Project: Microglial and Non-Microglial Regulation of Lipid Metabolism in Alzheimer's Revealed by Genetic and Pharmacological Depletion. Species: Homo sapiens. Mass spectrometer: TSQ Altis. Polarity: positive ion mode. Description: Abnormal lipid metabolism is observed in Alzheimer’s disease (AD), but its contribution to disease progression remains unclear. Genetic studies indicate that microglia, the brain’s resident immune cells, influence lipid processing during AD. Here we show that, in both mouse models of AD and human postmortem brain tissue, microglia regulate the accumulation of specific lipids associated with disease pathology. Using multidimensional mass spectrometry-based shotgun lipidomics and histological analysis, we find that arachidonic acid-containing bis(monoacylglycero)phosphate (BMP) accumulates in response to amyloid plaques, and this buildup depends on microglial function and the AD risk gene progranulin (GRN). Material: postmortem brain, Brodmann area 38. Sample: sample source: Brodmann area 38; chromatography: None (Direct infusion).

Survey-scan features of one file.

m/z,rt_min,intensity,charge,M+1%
398.2,0.65,2.1e5,-,-
530.5,0.65,1.3e5,-,-
299.1,0.67,1.4e6,1,19
307.1,0.67,1.2e6,1,4
327.1,0.67,1.2e6,1,10
219.1,0.67,9.5e5,-,-
246.0,0.67,8.7e5,1,18
220.1,0.67,5.1e5,-,-
218.1,0.67,5.1e5,-,-
596.3,0.67,5.1e5,-,-
482.2,0.67,4.8e5,1,20
539.2,0.67,4.3e5,1,27
419.3,0.67,4.3e5,1,29
520.2,0.67,3.7e5,1,36
481.4,0.67,2.5e5,-,-
385.3,0.67,2.1e5,-,-
233.0,0.68,2.1e6,-,-
206.0,0.68,1.8e6,-,-
264.1,0.68,1.5e6,-,-
207.0,0.68,8.9e5,-,-
285.1,0.68,8.8e5,1,21
518.2,0.68,7.0e5,-,-
396.2,0.68,6.4e5,-,-
232.1,0.68,5.7e5,-,-
517.3,0.68,5.3e5,-,-
297.0,0.68,4.6e5,1,7
397.1,0.68,3.1e5,-,-
296.2,0.68,2.7e5,-,-
573.2,0.68,2.5e5,-,-
283.1,0.68,2.1e5,-,-
571.3,0.68,2.0e5,-,-
452.3,0.68,1.6e5,-,-
474.2,0.68,1.5e5,1,23
453.1,0.68,9.3e4,-,-
450.4,0.68,9.2e4,-,-
402.3,0.68,9.1e4,1,39
301.1,0.69,3.1e6,-,-
265.1,0.69,1.9e6,1,7
302.1,0.69,1.2e6,-,-
306.1,0.69,6.4e5,-,-
